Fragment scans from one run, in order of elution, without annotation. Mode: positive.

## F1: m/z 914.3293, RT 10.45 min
608.8613  0.030 | 609.8679  0.248 | 610.8742  0.339 | 611.8804  0.259 | 612.8855  0.147 | 613.8894  0.063 | 895.8695  0.027 | 914.3286  1.000

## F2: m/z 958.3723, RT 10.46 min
59.0627  0.030 | 88.1095  0.010 | 102.1289  0.025 | 578.5242  0.006 | 602.5137  0.012 | 610.8633  0.009 | 958.3810  1.000

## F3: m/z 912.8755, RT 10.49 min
203.1782  0.037 | 264.2697  0.116 | 269.2284  0.039 | 287.2367  0.070 | 339.2915  0.035 | 565.5157  0.044 | 589.5181  0.034 | 591.5339  0.735 | 599.5011  0.050 | 611.5059  0.047 | 613.5196  0.160 | 614.6244  0.156 | 615.5317  0.049 | 625.5233  0.173 | 627.5303  0.044 | 630.6132  0.039 | 632.6293  0.063 | 639.5324  0.041 | 830.7319  0.033 | 894.8655  1.000 | 895.7725  0.225 | 905.7510  0.035

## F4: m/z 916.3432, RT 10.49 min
610.8703  0.033 | 611.8798  0.420 | 612.8850  0.363 | 613.8915  0.123 | 614.8915  0.015 | 616.5375  0.013 | 916.3423  1.000

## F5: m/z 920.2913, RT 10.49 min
577.5322  0.034 | 613.8913  0.280 | 614.8907  0.790 | 615.8979  1.000 | 616.8947  0.035 | 903.3621  0.031

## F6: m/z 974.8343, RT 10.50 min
267.2728  0.017 | 339.2877  0.006 | 601.5157  0.153 | 627.5459  0.014 | 653.5453  0.009 | 673.5184  0.009 | 675.5562  0.178 | 677.5682  0.112 | 679.5959  0.007 | 957.7489  0.006 | 957.7983  0.011 | 957.8372  0.010 | 974.8388  1.000

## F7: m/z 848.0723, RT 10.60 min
547.4539  0.145 | 547.4855  0.210 | 548.4773  0.282 | 549.4793  0.113 | 549.5007  0.315 | 549.5185  0.121 | 550.4944  0.271 | 550.5082  0.121 | 551.5161  0.498 | 573.4686  0.124 | 573.4921  0.124 | 574.5049  0.611 | 575.5013  1.000 | 576.5164  0.232 | 577.5300  0.248 | 591.5411  0.101 | 601.5330  0.330 | 603.5615  0.102 | 812.8264  0.305 | 830.7763  0.199 | 830.8359  0.089 | 830.8725  0.089

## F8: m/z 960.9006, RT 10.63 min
74.0991  0.006 | 88.1143  0.009 | 102.1283  0.188 | 603.5398  0.007 | 673.5103  0.008 | 828.6567  0.007 | 925.7943  0.036 | 943.7869  0.026 | 943.9422  0.006 | 960.8963  1.000

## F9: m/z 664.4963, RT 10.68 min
161.1340  0.031 | 367.3406  0.071 | 369.3519  1.000 | 495.2704  0.055 | 496.2717  0.179 | 608.4019  0.148 | 608.4399  0.041

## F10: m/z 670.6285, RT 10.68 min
162.1370  0.051 | 243.2094  0.031 | 369.3531  0.166 | 370.3546  0.604 | 371.3579  1.000 | 372.3616  0.801 | 373.3646  0.302 | 670.6323  0.984

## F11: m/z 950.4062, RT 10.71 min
301.1401  0.059 | 302.1503  0.026 | 577.5170  0.060 | 577.5358  0.032 | 601.5262  0.025 | 603.5443  0.063 | 605.5731  0.031 | 613.8861  0.137 | 614.9047  0.021 | 627.5416  0.021 | 627.5684  0.025 | 629.5646  0.030 | 644.9409  0.034 | 645.9517  0.468 | 646.9588  0.032 | 651.5366  0.045 | 651.5640  0.046 | 672.5830  0.016 | 677.5502  0.019 | 677.5661  0.036 | 933.7815  0.021 | 950.4100  1.000

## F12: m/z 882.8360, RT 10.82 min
551.5026  0.011 | 552.5092  0.035 | 553.5101  0.028 | 577.5131  0.020 | 578.5245  0.034 | 579.5240  0.092 | 580.5251  0.135 | 581.5377  0.115 | 582.5428  0.086 | 583.5469  0.052 | 605.5485  0.020 | 606.5536  0.022 | 607.5604  0.079 | 608.5613  0.147 | 609.5677  0.115 | 637.6429  0.006 | 865.8116  0.006 | 878.8376  0.006 | 882.8248  1.000

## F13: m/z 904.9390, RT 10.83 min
265.2510  0.048 | 575.5017  0.062 | 577.5168  0.197 | 603.5311  0.771 | 605.5461  1.000 | 607.5591  0.260 | 631.5637  0.249 | 887.8062  0.135 | 901.9457  0.042

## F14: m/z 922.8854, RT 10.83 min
59.0623  0.094 | 74.0978  0.103 | 88.1116  0.351 | 575.4944  0.180 | 577.5157  0.590 | 579.5487  0.131 | 580.5403  0.082 | 601.5189  0.276 | 603.5292  1.000 | 605.5450  0.922 | 606.5536  0.092 | 607.5553  0.447 | 623.5051  0.128 | 625.5183  0.214 | 627.5187  0.085 | 631.5593  0.337 | 633.5690  0.120 | 647.5841  0.104 | 649.5186  0.165 | 887.8138  0.264 | 904.8239  0.379 | 905.7659  0.144

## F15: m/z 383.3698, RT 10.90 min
81.0690  0.030 | 91.0512  0.017 | 147.1196  0.037 | 149.1309  0.013 | 161.1323  0.026 | 163.1471  0.029 | 175.1432  0.014 | 177.1636  0.012 | 189.1623  0.030 | 203.1781  0.018 | 215.1782  0.015 | 243.2024  0.017 | 245.2316  0.017 | 261.2525  0.014 | 271.2548  0.032 | 273.2690  0.027 | 287.2666  0.022 | 301.1383  0.243 | 301.1633  0.011 | 301.2940  0.026 | 313.2903  0.015 | 383.3649  1.000

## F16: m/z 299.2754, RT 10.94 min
88.1064  0.220 | 96.9466  0.032 | 130.9345  0.368 | 145.1021  0.079 | 173.1376  0.029 | 180.9743  0.088 | 187.0000  0.678 | 189.1679  0.060 | 243.0665  0.269 | 299.2735  1.000

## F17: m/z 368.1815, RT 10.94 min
88.1128  1.000 | 89.1149  0.264 | 90.1193  0.346 | 133.0987  0.125 | 134.0922  0.100 | 161.1366  0.082 | 183.1129  0.088 | 217.1873  0.096 | 243.2248  0.135 | 259.2385  0.070 | 368.1786  0.125

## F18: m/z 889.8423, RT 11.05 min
577.5339  0.083 | 589.5489  0.287 | 590.5568  0.545 | 591.5649  0.281 | 592.5739  0.507 | 593.5767  0.090 | 594.5828  0.087 | 601.5355  0.083 | 602.5097  0.106 | 604.5351  0.095 | 605.5487  1.000 | 607.5658  0.715 | 615.5710  0.079 | 616.5722  0.272 | 617.5899  0.089 | 633.5897  0.187 | 854.8711  0.119 | 872.7767  0.089 | 872.8232  0.212 | 872.8813  0.203 | 872.9234  0.136 | 885.7784  0.130

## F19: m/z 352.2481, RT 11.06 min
74.0969  1.000 | 352.2519  0.627

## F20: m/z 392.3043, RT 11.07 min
71.0861  0.037 | 113.1332  0.031 | 149.0227  1.000 | 150.0261  0.523 | 167.0336  0.125 | 168.0378  0.065 | 262.1525  0.035 | 279.1577  0.064 | 280.1658  0.093

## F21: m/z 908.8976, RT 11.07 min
577.5240  0.035 | 578.5223  0.085 | 579.5330  0.339 | 605.5527  0.186 | 606.5553  0.652 | 607.5599  1.000 | 608.5694  0.407 | 609.5716  0.432 | 634.5867  0.079 | 635.5948  0.327

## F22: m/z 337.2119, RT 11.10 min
59.0628  1.000 | 212.0973  0.039 | 236.1441  0.107 | 254.1454  0.032 | 337.2118  0.600

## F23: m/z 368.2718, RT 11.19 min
88.1127  1.000 | 89.1153  0.422 | 90.1177  0.070 | 102.1284  0.041 | 307.9525  0.108 | 323.9436  0.037

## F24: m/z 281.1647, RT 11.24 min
121.0278  0.033 | 122.0301  0.032 | 123.0332  0.031 | 149.0224  0.522 | 150.0258  0.786 | 151.0279  1.000 | 205.0848  0.038 | 206.0889  0.076 | 207.0909  0.206 | 281.1642  0.295

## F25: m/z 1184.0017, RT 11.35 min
429.3707  0.441 | 445.3676  0.190 | 884.7906  0.029 | 1183.9967  1.000

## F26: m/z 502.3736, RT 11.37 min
88.1106  0.086 | 88.1172  0.030 | 121.0656  0.018 | 133.0938  0.087 | 177.1054  0.029 | 247.2017  0.093 | 291.2341  0.074 | 359.2111  0.164 | 442.1252  0.023 | 485.3400  0.330 | 485.3618  0.372 | 502.3784  1.000

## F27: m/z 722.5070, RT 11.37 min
165.0849  0.013 | 247.2084  0.012 | 335.2651  0.018 | 369.3485  0.180 | 451.2346  0.048 | 607.5668  0.031 | 705.4672  0.090 | 705.5182  0.034 | 722.4994  1.000

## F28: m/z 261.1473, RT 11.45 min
98.9765  1.000 | 140.0001  0.139 | 141.0084  0.104 | 159.9871  0.297 | 242.9746  0.548

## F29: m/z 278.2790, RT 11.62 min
98.9751  0.362 | 149.0228  0.975 | 158.0110  1.000 | 182.9601  0.044 | 194.0613  0.037 | 205.0844  0.461 | 218.0348  0.130 | 218.0659  0.142 | 260.1657  0.031

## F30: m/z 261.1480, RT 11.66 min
98.9746  0.711 | 141.0078  1.000 | 142.0273  0.112 | 142.0424  0.112 | 158.9947  0.708 | 160.0041  0.118 | 160.9852  0.475 | 201.0022  0.531 | 201.0623  0.531 | 201.0793  0.398 | 244.0803  0.146

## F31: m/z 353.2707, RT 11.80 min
74.0978  1.000 | 75.1008  0.302 | 84.0815  0.031 | 127.0863  0.065 | 128.9505  0.032 | 150.0267  0.043 | 209.0963  0.036 | 233.0070  0.043 | 248.9801  0.228 | 252.1345  0.050 | 270.1039  0.046 | 270.1373  0.061 | 292.8594  0.075 | 292.9891  0.078 | 293.2218  0.090

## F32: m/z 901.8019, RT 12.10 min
578.5286  0.006 | 599.4978  0.006 | 600.5134  0.023 | 601.5170  0.080 | 602.5233  0.181 | 603.5396  0.065 | 604.5347  0.107 | 628.5496  0.017 | 819.7776  0.016 | 841.7391  0.008 | 841.7753  0.007 | 869.8838  0.023 | 884.7657  0.038 | 884.8214  0.012 | 884.9338  0.016 | 901.8014  1.000

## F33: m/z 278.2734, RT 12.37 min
98.9751  0.373 | 121.0265  0.032 | 149.0225  1.000 | 158.0116  0.969 | 205.0855  0.536 | 218.0336  0.082 | 218.0707  0.167 | 261.2407  0.033

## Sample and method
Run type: pooled QC
Method: positive mode QTOF lipidomics
Title: Metabolomics Workbench ST000678 - GNPS - Functional genomics study on Non Alcoholic fatty liver disease (NAFLD)
Keywords: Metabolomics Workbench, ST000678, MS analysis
